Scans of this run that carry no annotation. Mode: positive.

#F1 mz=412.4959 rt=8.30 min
mz,intensity
352.246,100
334.225,43
353.270,20
335.243,12
306.240,11
222.117,10
240.150,10
214.126,7
149.115,6
261.219,6
264.173,5
154.076,5
247.199,4
135.091,4
177.177,4
394.263,3
158.063,3
196.098,3
317.317,2
216.204,2
307.224,2
205.181,2
230.202,2
144.149,2
223.143,2
366.150,2
191.213,2

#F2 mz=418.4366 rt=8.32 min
mz,intensity
401.165,100
402.160,23
400.265,14
383.252,14
399.219,10
375.345,5
356.158,5
373.104,4
357.211,4
304.204,4
329.104,3
358.127,3
303.081,3
233.177,3
200.979,3
372.172,2
399.742,2
359.057,2
272.175,2
360.260,2
371.175,2
343.018,2

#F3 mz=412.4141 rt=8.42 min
mz,intensity
352.243,100
350.231,73
332.262,55
334.288,49
161.116,36
333.217,33
351.240,30
259.219,29
393.311,26
283.182,16
220.133,14
147.152,14
394.203,13
353.212,12
260.220,12
198.067,11
240.118,11
306.303,11
264.168,10
212.097,9
203.099,9
384.118,9
315.220,9
214.145,9
335.206,9
261.320,8
162.067,8
366.119,7

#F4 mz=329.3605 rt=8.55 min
mz,intensity
165.084,100
312.246,6
166.127,5
137.169,5
310.031,4
284.337,4
313.269,4
231.151,4
292.209,4
119.131,4
258.218,4
315.241,3
283.975,3
309.367,3
288.822,3
283.141,3
319.681,2
109.110,2
187.178,2
191.087,2
282.334,2
311.178,2
308.805,2

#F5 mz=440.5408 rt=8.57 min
mz,intensity
380.317,100
381.318,34
379.298,15
421.150,13
422.078,12
403.212,7
423.235,6
382.305,6
304.085,6
305.116,6
422.295,5
393.180,3
315.151,3
205.115,2
227.078,2
267.139,2
407.243,2
409.060,2
283.163,2
333.168,2
303.017,2

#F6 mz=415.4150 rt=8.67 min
mz,intensity
119.109,100
295.089,26
397.172,25
395.253,22
133.089,20
277.052,12
247.064,11
120.077,10
127.119,7
396.263,6
279.155,6
259.033,6
270.003,6
117.097,5
398.118,5
145.081,4
254.041,4
356.055,3
115.070,3
134.142,3
326.230,3
248.068,3
356.312,3
357.210,2
284.147,2
342.233,2
272.160,2
271.118,2

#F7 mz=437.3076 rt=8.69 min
mz,intensity
161.115,100
303.088,100
419.262,38
417.215,28
378.227,17
421.105,14
420.221,13
418.367,13
418.154,13
277.101,12
377.187,12
390.150,11
321.216,8
395.368,8
162.115,7
333.247,7
412.115,7
401.195,7
304.001,7
149.106,7
339.100,6
241.979,6
242.995,6
341.242,6
229.112,6
417.935,6
244.304,5
299.081,5

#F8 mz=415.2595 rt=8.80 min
mz,intensity
395.294,100
119.120,98
396.279,89
230.172,72
377.266,45
397.215,36
360.157,27
251.167,25
295.017,23
270.054,22
398.252,19
133.105,19
269.149,17
213.125,17
246.955,14
297.239,13
399.138,12
181.057,12
127.093,11
271.164,11
279.163,11
157.045,11
253.132,10
368.064,10
167.091,9
325.098,9
231.149,9
359.243,8

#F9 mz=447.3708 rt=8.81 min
mz,intensity
429.294,100
430.312,30
247.160,17
248.176,4
428.382,3
428.123,2

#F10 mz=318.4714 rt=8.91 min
mz,intensity
300.267,100
282.259,64
301.311,20
283.276,17
270.236,7
265.264,7
264.297,3

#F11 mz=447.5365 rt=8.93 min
mz,intensity
429.292,100
428.288,27
430.309,25
247.130,21
411.180,13
431.279,8
336.110,7
415.134,6
440.099,6
327.169,5
412.178,5
421.312,4
316.054,4
356.088,4
392.272,4
337.178,4
413.285,4
264.144,4
342.072,4
418.242,3
387.146,3
417.221,3
276.241,3
389.153,3
177.079,3
300.158,3
261.034,3
416.029,3

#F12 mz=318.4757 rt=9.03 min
mz,intensity
300.289,100
282.288,57
301.306,19
283.256,14
265.205,7
299.229,4
270.297,4
264.213,4
252.286,3
298.159,3

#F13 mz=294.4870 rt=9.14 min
mz,intensity
276.243,100
264.227,40
259.239,32
219.047,29
133.111,27
233.230,26
277.118,24
147.145,21
161.163,20
119.109,15
248.309,14
135.161,14
123.140,14
105.098,13
231.287,13
237.121,12
247.205,10
122.106,10
191.066,9
207.149,9
134.003,8
137.051,8
156.194,8
220.109,8
159.178,8
203.209,7
192.115,6
239.022,6

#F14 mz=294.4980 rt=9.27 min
mz,intensity
275.116,100
248.075,99
276.315,81
264.201,73
277.221,61
197.212,46
259.188,46
237.081,40
233.176,39
270.813,36
221.134,24
151.100,23
235.168,21
195.197,19
249.187,18
275.216,17
191.124,17
205.111,16
248.966,15
220.181,14
163.089,14
250.119,14
135.129,14
137.111,13
149.063,12
236.084,12
223.165,12
177.081,11

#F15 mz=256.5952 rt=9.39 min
mz,intensity
237.163,100
219.119,47
213.159,25
171.139,25
238.258,20
109.120,19
119.147,18
181.053,14
211.073,11
163.209,11
185.187,10
239.147,10
187.179,9
184.084,8
111.146,8
169.209,7
200.147,7
213.905,7
238.003,7
193.054,6
220.209,5
235.241,5
172.990,5
195.208,4
215.019,4
195.926,4
250.214,3
137.116,3

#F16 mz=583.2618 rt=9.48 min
mz,intensity
361.178,100
523.172,27
291.124,18
362.229,18
249.107,15
385.060,9
203.085,8
209.044,7
265.137,7
524.193,7
223.014,7
343.176,6
277.102,6
315.176,6
292.116,6
213.104,5
263.120,5
421.449,4
317.306,4
421.152,4
318.228,3
231.097,3
173.162,3
305.200,3
219.150,3
236.175,3
420.685,3
299.208,3

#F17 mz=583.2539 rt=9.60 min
mz,intensity
361.234,100
249.035,21
523.204,21
362.220,20
565.080,20
524.204,19
291.116,17
203.099,12
219.186,10
247.084,10
223.072,10
502.006,9
567.146,9
265.080,8
549.279,8
566.096,8
235.108,7
553.020,7
245.172,7
536.982,7
175.118,7
360.157,7
420.683,6
195.128,6
522.353,5
209.032,5
277.099,5
273.092,5

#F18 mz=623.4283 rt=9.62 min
mz,intensity
423.167,100
569.243,55
495.222,54
477.248,41
551.192,38
424.123,13
441.200,13
605.213,13
552.083,13
369.031,12
478.132,11
606.292,8
607.320,7
350.080,7
603.397,7
478.357,7
553.180,6
579.871,6
592.522,6
496.388,5
483.241,5
564.397,5
605.883,5
217.022,5
362.178,5
369.277,5
370.095,4
538.933,4

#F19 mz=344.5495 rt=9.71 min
mz,intensity
300.276,100
326.328,56
282.269,52
301.277,29
308.263,16
283.355,15
327.193,9
240.300,8
299.894,7
137.147,6
309.342,6
325.303,4
265.325,4
304.805,4
247.272,3
267.022,3
327.381,3
271.335,3
284.338,3
270.279,2
297.898,2
328.116,2
283.116,2
300.966,2
257.272,2

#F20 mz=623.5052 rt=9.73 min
mz,intensity
605.299,100
423.085,83
606.164,82
576.133,68
569.148,66
369.073,65
551.185,58
424.189,51
495.205,50
457.458,49
477.322,46
528.285,43
562.238,40
604.215,40
576.872,35
578.924,35
604.500,35
586.231,34
574.782,33
588.112,32
456.492,32
565.393,30
604.975,30
482.246,29
577.334,29
479.290,28
569.280,28
589.101,28

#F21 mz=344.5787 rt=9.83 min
mz,intensity
300.312,100
120.088,80
282.272,49
326.232,34
255.106,24
327.157,19
298.208,11
324.138,10
242.956,9
296.968,8
240.223,8
228.940,8
244.974,7
308.269,6
265.215,6
283.203,5
256.034,4
299.137,4
325.200,4
208.959,4
245.294,4
303.022,3
278.245,3
315.346,3
342.364,3
297.216,3
315.075,3
188.053,2

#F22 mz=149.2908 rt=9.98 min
mz,intensity
128.957,100
131.178,71
121.139,53

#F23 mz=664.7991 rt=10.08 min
mz,intensity
647.269,100
648.394,39
277.192,21
646.911,16
321.359,9
535.276,9
603.271,8
649.320,7
321.072,7
501.054,6
347.304,6
265.158,5
607.424,5
309.108,5
353.020,4
559.272,4
411.125,4
278.155,4
647.950,4
646.554,3
557.647,3
447.096,3
327.084,3
409.179,3
490.469,3
323.140,3
536.133,3
233.162,3

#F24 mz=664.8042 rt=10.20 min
mz,intensity
647.333,100
607.325,31
648.337,29
353.148,25
551.290,22
646.278,18
277.268,13
608.347,12
543.368,12
343.182,10
604.269,8
544.367,7
645.194,7
553.254,7
552.397,6
535.081,6
663.299,5
645.402,5
495.280,5
355.170,5
582.423,4
321.218,4
335.138,4
334.123,4
603.373,4
367.137,4
605.232,4
583.207,4

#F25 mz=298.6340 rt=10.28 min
mz,intensity
280.182,100
279.117,99
282.331,78
123.144,66
273.709,64
279.718,61
234.115,61
280.990,58
184.960,56
270.272,55
149.053,52
263.147,51
279.835,43
121.084,40
224.147,29
185.928,28
203.145,25
215.237,9
189.200,5

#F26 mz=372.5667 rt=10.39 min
mz,intensity
300.231,100
116.155,71
354.359,31
282.239,28
301.211,19
283.313,17
355.344,5
226.867,4
336.330,4
324.397,4
252.208,4
158.147,3
337.291,3
265.210,2
310.272,2
284.227,2

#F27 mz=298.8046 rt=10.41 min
mz,intensity
281.174,100
288.773,63
270.321,53
264.261,45
178.054,45
220.959,45
263.245,42
279.102,38
268.210,38
239.272,37
284.897,33
185.972,28
241.959,27
280.216,27
255.272,26
151.053,22
160.178,21
269.302,20
113.125,20
295.803,18
206.834,16
205.147,14
246.147,14
186.928,13
192.052,12
227.021,12
249.146,12
206.120,11

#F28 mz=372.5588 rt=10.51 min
mz,intensity
300.292,100
116.131,32
354.313,21
355.320,18
283.239,18
282.318,14
353.087,10
301.305,7
270.306,7
335.240,6
353.270,6
205.116,5
336.116,4
358.334,4
268.146,4
299.316,3
304.147,3
211.151,3
265.199,3
347.679,3
357.054,3
346.147,2
327.147,2
356.397,2
302.186,2

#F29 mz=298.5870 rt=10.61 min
mz,intensity
279.104,100
261.303,64
238.118,48
253.240,46
262.209,40
111.116,28
186.073,3

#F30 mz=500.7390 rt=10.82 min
mz,intensity
482.366,100
485.268,96
483.353,31
359.162,24
291.218,8
236.183,7
442.292,5
484.378,4
441.332,3
481.255,3
335.252,2

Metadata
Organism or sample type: Fungi
Mass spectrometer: amaZon X
Preparation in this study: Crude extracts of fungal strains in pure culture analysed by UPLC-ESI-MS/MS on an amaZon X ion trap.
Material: crude extract of pure fungal culture
Method: UPLC-ESI-MS/MS, amaZon X
Setting: root endosphere isolate
Data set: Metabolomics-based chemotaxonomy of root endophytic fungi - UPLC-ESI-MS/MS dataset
